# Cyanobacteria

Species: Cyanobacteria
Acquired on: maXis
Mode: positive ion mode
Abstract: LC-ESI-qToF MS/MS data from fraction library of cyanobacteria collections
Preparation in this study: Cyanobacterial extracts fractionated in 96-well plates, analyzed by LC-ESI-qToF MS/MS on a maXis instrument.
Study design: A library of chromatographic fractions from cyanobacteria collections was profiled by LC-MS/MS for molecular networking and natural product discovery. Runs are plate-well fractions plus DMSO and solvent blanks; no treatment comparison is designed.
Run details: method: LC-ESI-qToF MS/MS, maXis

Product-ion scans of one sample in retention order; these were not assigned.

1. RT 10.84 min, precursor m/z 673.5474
142.9392  711; 200.9528  393; 252.1598  393; 252.2419  427; 253.1563  402; 263.9148  427; 460.3300  527; 462.3537  7412; 463.3570  2761; 464.3604  661; 592.4312  385; 605.5086  1691; 606.5203  904; 609.4666  477; 634.4893  377; 640.4794  569; 656.1433  485; 670.3664  460; 670.4714  544; 671.3855  418; 671.4400  511; 673.5487  10000

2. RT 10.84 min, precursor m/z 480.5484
116.0537  466; 158.9637  491; 206.9861  503; 242.2807  429; 243.2896  491; 256.2972  883; 311.2173  528; 395.1726  503; 409.4356  491; 437.4580  442; 439.1304  405; 441.2938  1326; 442.3047  945; 443.3007  552; 461.3368  442; 477.5287  442; 478.5601  613; 480.5482  10000

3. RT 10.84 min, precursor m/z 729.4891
132.0916  269; 140.1060  254; 226.9649  303; 267.9753  225; 320.8659  386; 349.2842  230; 439.2207  230; 446.3193  298; 449.2717  313; 457.8380  230; 522.3559  772; 580.1520  298; 630.2151  240; 632.3777  479; 633.3852  313; 658.4978  435; 660.4277  323; 685.4310  342; 725.5129  259; 727.5020  244; 727.5377  298; 729.4907  10000

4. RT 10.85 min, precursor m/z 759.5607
107.0850  906; 125.0199  945; 213.1622  886; 253.9645  945; 280.2258  847; 421.3042  807; 423.2019  866; 468.2795  807; 479.1449  1024; 546.4144  807; 548.3701  5474; 549.3718  1831; 549.4596  925; 563.3765  906; 605.5244  866; 642.2385  984; 756.2123  906; 756.5810  1043; 757.4809  1024; 757.5406  2263; 757.5983  2126; 759.5585  10000

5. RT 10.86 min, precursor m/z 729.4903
164.9165  56; 202.0851  59; 226.9521  118; 285.2557  64; 319.2279  62; 335.1822  78; 430.9199  62; 431.3084  84; 469.2768  71; 494.5617  80; 522.3546  141; 523.3542  91; 631.3791  194; 632.3954  110; 658.4999  84; 685.4368  107; 686.4357  114; 711.4748  101; 717.4036  68; 726.5147  90; 727.4803  66; 729.4895  10000

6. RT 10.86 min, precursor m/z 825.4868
174.9367  445; 200.9487  400; 212.1973  445; 226.9524  593; 239.2474  415; 245.1329  415; 313.2698  630; 497.3071  845; 519.3005  541; 533.2747  1906; 543.2783  437; 739.0859  415; 789.5096  10000; 790.5150  4573; 790.6198  482; 791.5126  2335; 792.5120  489; 821.5129  674; 822.5162  749; 825.4855  7979

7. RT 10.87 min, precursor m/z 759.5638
158.9736  739; 183.0632  665; 221.1215  901; 286.1530  768; 356.9059  679; 365.1956  739; 387.2050  753; 416.2233  1005; 422.1624  709; 469.2945  709; 508.2973  1063; 508.5909  679; 522.6096  989; 548.3714  7192; 549.3744  3308; 653.4336  679; 660.8469  872; 755.5805  916; 756.5110  872; 757.4802  1034; 757.6100  2629; 759.5616  10000

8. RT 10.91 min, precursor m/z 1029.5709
421.1344  484; 480.5477  405; 659.3627  907; 705.3453  532; 961.5865  10000; 962.5905  6045; 963.5852  2025; 964.4125  423; 964.6135  441; 1025.7261  659

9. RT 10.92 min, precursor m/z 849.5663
111.0487  668; 145.0538  668; 189.1314  722; 226.9515  927; 341.1636  627; 375.2446  1975; 376.2552  1226; 451.3202  722; 497.3095  1199; 498.3028  790; 578.8729  735; 593.3283  2698; 594.3381  668; 636.4362  709; 682.4591  668; 807.9988  1663; 845.5241  750; 846.5137  1648; 847.5345  886; 847.5547  954; 847.5782  776; 849.5674  10000

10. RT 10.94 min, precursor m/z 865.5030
271.0039  523; 299.0757  401; 445.3064  401; 498.3179  558; 519.2935  2021; 520.2988  1089; 521.2967  401; 559.2734  549; 664.4128  714; 728.7838  410; 736.5019  418; 786.5209  767; 787.5458  497; 796.5425  462; 797.5164  10000; 798.5197  5732; 799.5228  2448; 819.5032  1689; 820.4971  453; 863.5727  967; 863.6210  810; 865.4977  558

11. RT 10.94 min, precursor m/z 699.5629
158.9623  501; 171.0494  460; 174.0928  427; 226.9477  830; 262.2478  534; 268.2978  419; 280.2657  567; 362.9193  477; 430.9148  2211; 470.3601  756; 488.3702  5547; 489.3739  3345; 490.3663  600; 518.4873  435; 665.4320  419; 681.5367  501; 683.5876  534; 685.5143  427; 695.4669  435; 696.4751  477; 697.4768  542; 699.5620  10000

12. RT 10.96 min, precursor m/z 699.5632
158.9632  175; 226.9504  689; 255.1616  148; 263.2660  172; 279.1374  180; 360.2538  151; 430.9136  689; 431.9176  191; 470.3646  178; 488.3709  3242; 489.3721  1335; 498.8956  218; 518.4891  207; 519.4976  240; 536.5115  167; 566.8884  213; 665.9016  154; 680.5370  229; 681.5492  213; 696.4741  240; 697.4843  390; 699.5620  10000

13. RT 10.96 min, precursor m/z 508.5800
156.1407  369; 165.0918  361; 199.0545  309; 250.2607  316; 256.2622  557; 256.3045  293; 278.2402  278; 280.2991  301; 284.2965  316; 306.8996  316; 352.3672  346; 374.8781  293; 395.2398  467; 432.9364  346; 441.2934  647; 453.8054  376; 492.5500  286; 505.4304  286; 505.5102  309; 506.5383  451; 506.5686  474; 508.5788  10000

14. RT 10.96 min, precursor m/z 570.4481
158.9210  563; 158.9637  922; 178.9876  563; 190.1290  653; 222.1557  756; 237.2236  576; 251.1967  512; 265.1222  692; 294.9439  602; 298.2344  602; 305.2457  576; 315.9931  563; 362.9375  922; 388.2665  512; 431.9209  538; 530.5236  1421; 546.6889  653; 567.4513  666; 568.4426  1037; 568.5233  576; 568.5755  640; 570.4475  10000

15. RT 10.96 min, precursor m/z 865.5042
104.9945  1118; 131.0825  1053; 203.1782  1009; 226.9503  3289; 242.9383  965; 298.1210  1096; 373.2690  1382; 408.2364  1009; 430.9148  1184; 499.3226  1426; 519.2906  4211; 520.2974  1053; 521.2846  1184; 738.8589  1140; 785.5121  1162; 787.5300  1250; 797.5163  10000; 798.5144  9277; 799.5309  1404; 820.5151  1798; 863.5672  2150; 863.6380  1118

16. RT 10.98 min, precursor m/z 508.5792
142.9374  160; 232.1592  137; 243.2855  157; 256.2617  127; 263.1426  127; 284.2879  117; 285.2020  107; 285.3001  107; 355.1823  122; 364.1847  115; 439.1429  162; 441.2981  185; 442.2985  272; 467.3798  122; 488.2615  110; 492.0731  110; 505.0539  120; 505.3089  200; 505.4700  115; 506.3847  122; 506.5598  160; 508.5793  10000

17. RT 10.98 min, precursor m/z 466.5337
184.8828  320; 214.2537  438; 225.0963  384; 242.2825  320; 243.2824  511; 275.1613  384; 296.3333  420; 463.2668  338; 463.4124  521; 464.3298  329; 464.4756  438; 466.5342  10000

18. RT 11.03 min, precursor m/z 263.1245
114.0979  468; 128.9492  411; 184.8854  478; 190.9752  344; 201.0052  334; 204.0984  382; 218.9427  401; 229.8517  392; 233.1154  401; 242.8696  468; 261.1327  2847; 263.1267  10000

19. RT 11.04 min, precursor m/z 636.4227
158.9633  2932; 159.9715  1080; 172.1418  1059; 192.1431  917; 219.1047  978; 226.9500  3992; 239.0972  1018; 295.3028  1018; 361.1599  937; 362.9240  3889; 396.2191  1222; 430.9141  1548; 431.9279  1304; 438.2270  1141; 597.4799  937; 633.4216  1202; 633.4674  1283; 633.6321  917; 634.4182  1120; 634.4865  1283; 634.5316  1710; 636.4240  10000

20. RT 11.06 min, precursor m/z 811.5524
146.1169  1798; 301.0923  1486; 317.0802  1056; 362.9323  1056; 430.9133  1205; 469.2663  1486; 498.3120  1023; 597.3553  1155; 647.5251  1056; 745.4824  4390; 745.5588  1039; 746.4841  3862; 747.5110  1304; 793.5291  957; 807.4730  1519; 807.5545  1567; 807.6105  1453; 808.6208  1271; 808.6859  1254; 809.5115  2937; 809.6746  1304; 811.5521  10000

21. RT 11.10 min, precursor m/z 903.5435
158.9631  1207; 197.1273  847; 226.9529  1586; 362.9270  1117; 452.2719  865; 461.2855  973; 579.3148  1279; 699.3512  901; 770.8383  1423; 771.5010  1027; 774.4979  865; 834.4379  1063; 835.5477  10000; 836.5598  2324; 837.5602  2000; 838.5494  1783; 857.5484  1495; 899.5177  1009; 899.5703  1820; 900.6210  1423; 901.5809  955; 901.6320  1514

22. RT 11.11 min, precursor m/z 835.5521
212.2246  286; 226.9543  736; 362.9345  302; 430.9166  434; 509.2896  318; 523.2789  297; 555.2262  381; 566.8851  366; 579.3150  371; 623.5244  318; 625.3560  508; 697.4833  498; 702.8713  397; 737.4902  291; 738.4783  403; 771.5021  583; 772.5125  307; 773.5178  318; 833.4474  768; 833.5402  524; 833.5882  493; 835.5530  10000

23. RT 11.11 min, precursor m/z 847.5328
148.1116  408; 198.1821  426; 267.1776  417; 302.1794  417; 317.2184  408; 359.2541  408; 360.2607  408; 384.2617  550; 427.2115  461; 507.3246  506; 508.3366  745; 543.2953  1721; 544.1231  568; 544.2870  612; 545.3051  2361; 546.3074  790; 683.4003  417; 807.9929  603; 844.5803  1295; 845.0813  435; 845.5994  1180; 847.5328  10000

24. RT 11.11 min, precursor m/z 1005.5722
226.9510  1426; 232.9118  957; 240.1879  859; 254.1326  1016; 345.1268  1133; 357.2859  1035; 362.9323  1426; 430.9261  879; 452.2041  879; 496.5734  879; 659.3666  1621; 681.3830  859; 697.4996  879; 702.8557  1523; 721.3809  879; 937.5829  10000; 938.5891  3652; 939.5878  2734; 941.6296  977; 1002.7057  1602; 1002.7929  1133; 1003.6575  1738

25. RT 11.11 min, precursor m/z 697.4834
142.1156  361; 158.9612  345; 177.0914  361; 193.0796  353; 226.9513  426; 245.1486  345; 285.2356  530; 309.2332  361; 335.1210  329; 360.2492  329; 362.9222  546; 395.2465  498; 396.2495  602; 413.2324  361; 488.3708  546; 630.4199  474; 646.4215  370; 649.4562  345; 664.5052  370; 680.5001  353; 694.4481  490; 697.4858  10000

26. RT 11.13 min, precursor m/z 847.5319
157.1121  206; 203.0562  210; 226.9507  284; 362.9226  280; 437.1790  199; 443.4435  225; 507.3306  262; 543.2901  973; 545.3098  1183; 546.3060  372; 594.9819  206; 675.9833  247; 807.9938  471; 815.0281  210; 843.7322  287; 844.5840  641; 844.7222  372; 844.7847  240; 845.0762  228; 845.5170  490; 845.5895  807; 847.5294  10000

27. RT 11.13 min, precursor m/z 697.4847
226.9531  1421; 234.1802  786; 247.1658  769; 250.1600  803; 338.2800  1037; 342.2083  769; 360.2490  753; 361.2697  1070; 441.2334  903; 459.3126  820; 488.3682  1588; 488.8421  886; 491.3316  853; 496.3649  769; 498.9001  753; 559.5140  769; 664.4465  1421; 694.5527  786; 695.4752  903; 695.4846  1187; 695.8636  870; 697.4821  10000

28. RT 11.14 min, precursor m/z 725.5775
105.0679  1038; 164.1062  975; 241.1883  975; 319.1853  975; 378.2536  1058; 493.2808  1245; 510.3554  2864; 514.3842  5415; 515.3868  2117; 658.5647  996; 660.3889  1079; 667.4843  996; 685.4313  4045; 686.4285  1764; 687.4399  1162; 721.4777  2054; 721.5541  2034; 722.4776  4109; 722.5469  2220; 723.4777  2634; 723.5576  1702; 725.5760  10000

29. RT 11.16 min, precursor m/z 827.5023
148.9339  893; 226.9512  1023; 305.1901  731; 311.1331  909; 317.2114  1250; 320.8588  861; 348.2992  876; 349.2545  731; 373.0883  731; 392.2817  763; 415.3650  909; 444.1942  731; 527.2866  779; 535.2844  1088; 569.3256  876; 789.5105  844; 791.5214  10000; 792.5315  3911; 824.5729  1315; 825.5643  1412; 825.7293  925; 827.5005  7612

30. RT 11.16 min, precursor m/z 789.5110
123.1112  691; 134.1008  651; 171.1197  664; 181.0920  691; 226.9520  962; 295.1490  732; 337.2669  596; 392.2384  759; 417.0744  596; 485.2493  583; 488.8555  745; 533.2662  651; 534.2675  854; 580.3693  596; 657.5359  596; 721.4940  1043; 721.5414  908; 722.4748  677; 785.5145  826; 787.5415  718; 787.7480  718; 789.5132  10000
